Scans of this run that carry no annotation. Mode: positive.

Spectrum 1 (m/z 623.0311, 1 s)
>50%: [540.012,623.029]
15-50%: [289.004,291.938,398.846,413.976,415.967,416.971,475.994,477.987,478.992,593.571]
<15%: [204.984,250.913,270.917,288.932,293.932,330.036,393.975,455.993,476.999,541.013]

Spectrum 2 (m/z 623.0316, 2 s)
>50%: [540.010,623.035]
15-50%: [123.995,228.935,248.970,269.944,371.971,391.978,415.972,455.983,477.994,478.995,558.017]
<15%: [139.994,167.023,190.974,290.015,364.862,393.970,477.845,493.064,541.003]

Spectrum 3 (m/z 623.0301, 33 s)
>50%: [540.008,623.035]
15-50%: [125.988,136.061,136.099,212.918,290.931,393.975,415.977,455.983,457.985,475.991,477.991,541.010,558.018]
<15%: [329.961,332.137,372.944,394.025,413.975,509.378,607.620]

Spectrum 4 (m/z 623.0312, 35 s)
>50%: [540.007,623.034]
15-50%: [118.014,136.062,332.075,334.936,351.957,381.931,413.974,445.856,455.991,475.995,477.989,541.022,558.019]
<15%: [81.035,125.994,272.024,329.953,331.793,471.530,540.698]

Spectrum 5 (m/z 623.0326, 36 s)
>50%: [540.008,623.032]
15-50%: [290.925,415.974,477.986,541.004]
<15%: [112.049,246.988,268.983,291.935,311.977,329.958,331.952,332.069,351.968,393.976,439.187,457.978,492.062,534.765,558.015,559.037]

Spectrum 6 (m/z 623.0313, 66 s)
>50%: [455.986,540.007,623.031]
15-50%: [125.991,289.946,352.021,393.979,404.714,413.974,415.972,433.985,456.995,475.995,477.986,516.875,541.016,558.014,559.035]
<15%: [247.931,255.010,269.985,292.924]

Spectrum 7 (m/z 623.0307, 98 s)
>50%: [540.008,623.034]
15-50%: [191.958,208.981,213.010,241.052,245.935,289.948,331.950,352.032,413.974,415.982,455.986,476.000,477.989,478.058,478.976,558.018,565.657]
<15%: [246.990,287.951,330.942]

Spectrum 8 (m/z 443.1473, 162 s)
>50%: [233.069]
<15%: [121.016,129.106,141.062,141.106,152.062,171.072,174.131,186.124,203.130,216.088,234.077,240.988,241.016,261.071,269.052,292.136,302.936,315.170,325.110,346.091,396.218]

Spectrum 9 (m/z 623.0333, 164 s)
>50%: [540.007,623.031]
15-50%: [287.948,354.950,373.968,393.978,477.993,478.968,541.006,558.019,560.013]
<15%: [81.037,168.004,353.979,371.959,390.785,413.177,413.982,455.990,474.133,539.876,559.022]

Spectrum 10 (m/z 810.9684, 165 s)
>50%: [188.092]
15-50%: [170.083,204.082,218.067,421.147,608.228,609.229]
<15%: [138.059,168.064,189.105,328.128,391.183,394.152,405.151,405.195,424.162,440.980,514.366,560.992,590.227,610.241,650.800]

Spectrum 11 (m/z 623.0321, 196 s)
>50%: [540.005,623.037]
15-50%: [117.075,248.924,290.922,317.280,331.947,351.964,360.158,368.036,393.217,393.968,413.981,435.044,477.991,478.993,479.981,502.333,510.362,558.012,568.978,602.016]

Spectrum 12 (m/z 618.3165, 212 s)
>50%: [455.991,478.004,540.003]
15-50%: [116.030,141.100,164.936,178.050,192.108,197.096,214.199,229.113,231.094,281.135,282.169,310.999,345.064,351.964,393.969,415.973,446.176,475.172,558.034]

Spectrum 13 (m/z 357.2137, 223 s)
>50%: [261.021,355.062]
15-50%: [141.069,159.066,169.066,181.065,262.024,263.018,272.076,273.087,274.096,275.099]
<15%: [86.097,101.025,153.002,198.064,215.020,227.088,234.161,257.095,271.069,271.097]

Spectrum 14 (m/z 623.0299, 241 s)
>50%: [540.004,623.032]
15-50%: [131.008,167.128,207.989,212.918,290.927,295.099,308.940,323.936,332.851,363.144,393.969,407.150,415.969,455.985,477.990,478.975,532.855,541.005,550.355,615.377]

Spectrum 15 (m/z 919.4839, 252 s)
>50%: [261.100,431.147,459.948,530.088,638.657,668.388,670.584,688.335,780.922,919.484]
15-50%: [225.107,295.072,295.143,297.206,311.083,425.277,455.703,560.545,598.633,663.002,714.611,816.253]

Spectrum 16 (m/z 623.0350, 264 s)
>50%: [540.008,623.030]
15-50%: [96.924,101.995,289.164,301.923,315.865,352.942,354.948,391.980,393.962,413.979,415.975,455.988,476.002,477.991,486.277,514.312,538.953,540.998,558.019,605.212]

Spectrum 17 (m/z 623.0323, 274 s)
>50%: [540.005,623.029]
15-50%: [104.117,116.077,125.992,168.003,246.927,247.934,462.026,475.993,477.991,478.966,541.011,558.015]
<15%: [140.044,188.966,212.918,216.863,333.962,395.976,413.233,415.973]

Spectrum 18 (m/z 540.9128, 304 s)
>50%: [210.068,352.949,354.946,379.032,381.030]
15-50%: [153.002,200.959,202.951,380.035,382.042,540.912]
<15%: [203.955,209.066,211.071,309.954,353.949,355.948,356.937,446.931,456.967,462.957,538.919]

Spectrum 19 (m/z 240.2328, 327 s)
>50%: [159.069,184.076]
15-50%: [130.068,158.060,168.078,172.078,185.084]
<15%: [53.926,71.903,84.930,93.057,103.905,120.047,139.053,146.061,146.881,155.073,160.076,173.083,186.092,199.105,240.230]

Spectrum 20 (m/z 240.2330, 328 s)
>50%: [159.069,184.076]
15-50%: [168.082,172.077,183.064,198.088]
<15%: [114.872,117.062,130.064,131.099,143.076,156.089,158.061,162.904,169.089,171.065,173.082,177.038,182.905,186.091,199.097,211.022]

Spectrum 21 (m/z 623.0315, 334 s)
>50%: [540.008,621.418,623.033]
15-50%: [156.072,191.953,218.964,223.110,270.966,331.958,353.966,409.164,415.981,451.169,455.988,458.002,475.996,477.990,541.015,554.027,558.012,605.432,620.556]

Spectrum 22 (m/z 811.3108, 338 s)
>50%: [425.136]
15-50%: [426.138,427.134]
<15%: [124.070,156.942,192.168,239.121,253.913,277.149,327.663,393.189,405.867,408.812,409.165,410.167,411.160,425.196,426.312,428.134,464.117,634.943,685.994]

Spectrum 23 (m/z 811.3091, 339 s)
>50%: [425.135]
15-50%: [426.139,427.137]
<15%: [123.044,129.110,164.940,173.088,180.117,183.895,253.008,257.977,261.308,297.151,350.936,381.010,387.188,409.166,410.161,417.336,428.132,682.972]

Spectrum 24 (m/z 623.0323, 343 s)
>50%: [540.005,623.032]
15-50%: [301.019,373.982,393.972,409.165,475.991,477.986]
<15%: [125.988,263.057,337.028,351.962,352.037,380.150,407.977,415.964,455.990,456.055,457.974,570.662,620.224,621.417]

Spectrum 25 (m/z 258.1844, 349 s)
>50%: [159.068,184.077]
15-50%: [172.076,173.083,185.081,188.072,258.186]
<15%: [91.056,92.061,98.974,105.069,118.068,130.065,132.011,133.050,168.077,168.098,172.111,174.088,177.038,199.096,256.168]

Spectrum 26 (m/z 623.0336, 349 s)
>50%: [540.005,623.031]
15-50%: [415.974,475.999,477.990,541.005,558.016]
<15%: [86.979,102.067,108.023,126.015,132.057,167.995,244.988,265.263,290.932,291.941,416.415,450.877,453.186,479.992,621.456]

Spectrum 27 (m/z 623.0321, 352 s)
>50%: [540.009,623.030]
15-50%: [100.949,127.037,133.029,155.987,182.980,231.033,309.951,331.958,343.809,349.163,349.966,352.947,409.163,413.978,455.991,475.987,476.995,477.992,541.015,558.020]

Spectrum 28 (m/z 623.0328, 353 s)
>50%: [477.989,540.005,623.030]
15-50%: [143.992,178.058,186.964,225.164,256.954,267.902,268.926,331.960,336.951,351.960,353.956,365.755,382.234,394.029,437.984,455.983,475.996,542.002,558.032]

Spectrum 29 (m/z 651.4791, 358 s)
>50%: [337.235]
15-50%: [319.219]
<15%: [102.067,196.131,204.851,205.110,224.136,284.293,288.012,300.853,335.218,336.849,337.285,338.239,339.184,339.236,342.984,350.196,357.055,431.200,453.187,575.033]

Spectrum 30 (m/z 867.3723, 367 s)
>50%: [453.168]
15-50%: [454.173]
<15%: [119.086,151.105,397.192,437.195,438.192,451.304,453.257,455.170,455.219,456.164,456.259,457.113,490.996,506.708,575.096,686.120,692.895,741.145,820.626,822.900]

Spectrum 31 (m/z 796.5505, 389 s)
>50%: [161.944,235.990,255.227,321.233,388.301,409.194,451.160,511.264,517.060,549.153,565.970,578.872,659.296,662.275,722.764,796.561]
15-50%: [309.269,551.349,670.249,671.031,692.189,794.483]

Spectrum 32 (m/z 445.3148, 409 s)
>50%: [445.313]
<15%: [76.944,101.025,108.085,127.975,145.075,158.095,160.911,169.125,222.194,239.085,240.026,299.163,309.262,313.176,313.211,341.197,381.298,386.259,398.263,438.238,443.203]

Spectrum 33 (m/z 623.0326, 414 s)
>50%: [327.339,477.985,540.007,623.033]
15-50%: [125.988,145.897,180.197,249.960,289.940,291.943,310.318,311.303,327.214,328.342,329.957,330.191,341.193,353.952,413.974,457.994,515.105,558.018]

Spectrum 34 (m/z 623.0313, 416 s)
>50%: [477.985,540.008,623.031]
15-50%: [120.086,139.081,216.895,292.931,310.991,311.949,319.219,329.342,331.972,355.131,395.970,413.305,455.977,457.975,541.013,558.017,609.086,621.298,621.440]

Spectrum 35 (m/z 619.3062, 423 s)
>50%: [393.964,411.993,477.981,540.010]
15-50%: [109.104,127.012,211.005,216.866,217.106,247.921,276.878,319.218,335.206,362.235,378.183,414.264,455.977,457.980,472.679,528.349,546.394,617.190]

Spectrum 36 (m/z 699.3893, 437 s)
>50%: [184.073]
15-50%: [553.333,699.399]
<15%: [164.961,167.033,172.137,185.084,198.861,218.123,227.032,235.914,315.105,343.213,407.271,408.284,434.985,485.952,503.250,504.251,509.221,554.328,592.486]

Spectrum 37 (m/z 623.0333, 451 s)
>50%: [353.948,540.008,623.026]
15-50%: [140.067,238.974,248.914,290.988,319.224,329.952,331.938,332.235,340.353,351.965,411.989,413.975,416.963,455.991,475.991,477.993,540.998,559.034,573.375]

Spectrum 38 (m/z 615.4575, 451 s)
>50%: [319.224]
<15%: [112.079,133.018,138.093,183.115,188.160,219.099,286.062,315.805,319.298,320.228,321.232,358.747,364.372,409.310,462.329,485.969,521.277,558.160,559.260,613.071,613.258]

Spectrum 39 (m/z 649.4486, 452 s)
>50%: [649.453]
15-50%: [325.271]
<15%: [110.105,121.101,188.924,189.110,226.077,282.282,319.237,321.240,341.213,342.214,357.175,367.017,379.169,401.342,471.283,483.203,527.339,537.854,576.197,646.410]

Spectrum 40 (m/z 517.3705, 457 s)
>50%: [517.367]
<15%: [109.109,136.050,141.050,293.138,316.229,341.208,347.423,359.154,371.241,389.249,395.336,420.954,429.843,435.259,436.537,442.333,457.329,469.313,489.310,502.376,515.296]

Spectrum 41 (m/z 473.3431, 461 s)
>50%: [473.344]
<15%: [107.065,200.093,208.081,238.860,243.081,251.184,258.728,261.228,281.137,321.215,357.153,363.188,393.015,414.968,422.329,425.292,427.275,435.287,439.094,457.227,471.230]

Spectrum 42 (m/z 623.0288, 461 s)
>50%: [455.988,540.004,623.034]
15-50%: [80.949,119.053,125.992,184.076,227.931,319.216,331.959,334.088,366.294,381.235,413.972,416.962,474.222,475.993,496.011,558.018,618.047,619.431,620.438]

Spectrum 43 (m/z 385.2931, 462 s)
>50%: [385.293]
15-50%: [181.097,216.149,282.275,324.322]
<15%: [81.069,93.082,121.101,129.993,148.078,151.005,184.041,189.127,227.089,264.267,296.295,299.204,322.317,331.279,340.316,368.363,383.389]

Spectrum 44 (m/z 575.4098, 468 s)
>50%: [575.402]
15-50%: [104.995,125.001,133.991,166.098,166.122,223.125,228.084,242.941,250.079,276.156,295.129,302.147,317.201,321.029,379.165,406.880,451.160,460.138,492.352]
<15%: [380.170,397.195]

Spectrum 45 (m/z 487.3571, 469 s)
>50%: [487.358]
15-50%: [228.131,272.781]
<15%: [153.128,156.079,227.136,229.049,276.279,310.868,344.230,345.203,353.338,362.950,390.430,400.232,416.163,442.240,445.272,456.228,469.300,484.361,485.324]

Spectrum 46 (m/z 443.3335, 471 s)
>50%: [443.331]
<15%: [85.071,110.097,111.080,163.112,165.030,165.088,166.137,168.085,179.139,191.070,194.124,279.158,285.178,290.012,340.325,341.318,366.979,379.282,391.838,440.863,441.419]

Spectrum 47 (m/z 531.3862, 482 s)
>50%: [531.386]
<15%: [83.052,84.002,95.012,110.072,115.079,144.079,159.144,188.128,207.030,213.083,215.948,253.182,286.089,321.240,358.228,388.238,414.349,420.849,481.256,489.310,511.444]

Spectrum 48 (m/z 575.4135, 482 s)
>50%: [575.414]
15-50%: [87.046,89.060,102.071,210.116,419.223]
<15%: [115.957,133.085,144.074,146.094,188.100,202.061,220.854,221.143,242.283,320.151,320.272,331.167,331.717,485.045,525.288,560.361]

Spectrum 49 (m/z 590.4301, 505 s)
>50%: [590.429]
15-50%: [80.054,102.065,117.092,134.098,137.108,137.857,146.097,166.086,166.132,167.093,189.159,221.134,242.282,336.221,347.282,349.177,418.276,439.241,479.331,512.360,533.855]

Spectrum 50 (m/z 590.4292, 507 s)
>50%: [590.427]
15-50%: [103.075,124.083,129.052,135.973,164.930,171.114,192.863,199.104,211.097,222.890,263.201,265.169,267.141,274.136,283.254,310.308,319.227,334.212,377.190,419.239,421.207]

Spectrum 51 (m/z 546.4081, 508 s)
>50%: [546.407]
15-50%: [83.083,111.075,190.120,200.096,214.140,219.023,242.289,263.202,291.222,308.074,313.154,318.180,319.227,349.215,374.108,388.168,411.026,422.044,438.987,503.314,505.317]

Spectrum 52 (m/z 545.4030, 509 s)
>50%: [545.401]
<15%: [89.064,103.082,130.054,144.078,171.106,179.031,185.119,267.119,282.269,297.131,319.110,410.056,433.342,438.388,447.281,461.190,484.206,493.687,500.263,504.322,526.369]

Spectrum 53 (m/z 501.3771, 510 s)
>50%: [501.378]
<15%: [93.069,147.084,183.153,188.101,189.072,195.047,196.079,199.091,215.090,215.928,221.049,284.266,293.085,367.182,383.331,438.396,457.275,465.258,465.355,473.138,499.237]

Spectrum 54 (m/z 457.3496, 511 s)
>50%: [457.351]
<15%: [118.066,119.086,120.012,168.091,196.029,203.179,214.085,255.939,260.048,266.145,314.281,323.393,326.719,357.676,382.349,383.339,392.335,398.251,401.730,437.327,453.728]

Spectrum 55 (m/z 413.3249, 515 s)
>50%: [413.322]
15-50%: [146.039]
<15%: [96.084,97.063,102.058,106.082,110.077,125.022,136.127,141.130,152.107,162.076,167.074,171.065,172.060,183.112,188.114,212.098,245.231,280.296,283.165,371.239]

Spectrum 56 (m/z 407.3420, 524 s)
>50%: [407.342]
15-50%: [182.082,184.072,372.327]
<15%: [96.084,113.058,119.084,121.092,124.995,140.072,183.083,195.089,233.126,238.001,263.254,264.264,291.732,314.934,346.302,349.197,376.886,405.339]

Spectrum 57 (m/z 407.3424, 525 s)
>50%: [407.342]
15-50%: [184.071]
<15%: [95.062,95.076,116.985,125.001,129.937,133.085,135.122,182.085,183.094,185.081,196.098,209.112,227.014,236.101,246.013,264.969,269.222,336.350,405.304,405.396]

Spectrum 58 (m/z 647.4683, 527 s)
>50%: [647.472]
15-50%: [89.061,139.156,159.121,264.266,308.228,644.523,645.479]
<15%: [142.954,240.975,250.259,252.269,254.173,257.142,265.273,269.123,329.249,371.215,377.306,418.287,575.405,644.595]

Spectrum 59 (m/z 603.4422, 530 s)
>50%: [603.443]
<15%: [102.093,134.093,175.026,188.103,197.118,199.095,219.143,221.078,258.099,259.119,269.185,278.136,393.189,409.272,412.869,491.264,506.211,520.306,521.363,577.395,587.397]

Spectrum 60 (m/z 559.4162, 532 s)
>50%: [559.417]
15-50%: [517.330]
<15%: [89.059,134.091,159.088,184.073,204.063,207.207,222.134,317.188,357.074,361.271,390.380,415.215,450.080,451.435,463.291,490.269,495.286,515.318,518.332,541.142]

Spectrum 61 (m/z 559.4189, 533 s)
>50%: [559.420]
<15%: [149.065,159.967,198.010,202.053,254.291,266.986,282.183,299.064,349.781,357.072,373.302,382.767,389.341,397.359,455.704,488.718,501.327,515.311,517.332,547.981,555.114]

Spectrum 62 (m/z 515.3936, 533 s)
>50%: [515.392]
<15%: [104.998,119.051,130.098,144.021,155.127,207.984,247.112,248.122,265.274,266.853,267.327,321.189,367.278,370.349,391.147,405.246,414.124,442.422,456.298,458.330,512.518]

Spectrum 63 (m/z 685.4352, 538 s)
>50%: [685.435]
15-50%: [301.210,365.306]
<15%: [116.040,144.081,166.090,184.075,214.129,302.206,311.297,353.261,380.239,432.287,527.386,539.419,542.493,548.538,552.333,558.429,636.433,641.437,645.355]

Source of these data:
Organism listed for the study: Homo sapiens
MS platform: maXis
Preparation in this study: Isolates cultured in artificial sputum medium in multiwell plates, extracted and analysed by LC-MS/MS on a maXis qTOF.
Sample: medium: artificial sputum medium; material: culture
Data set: CF Strains ASM Media
Repository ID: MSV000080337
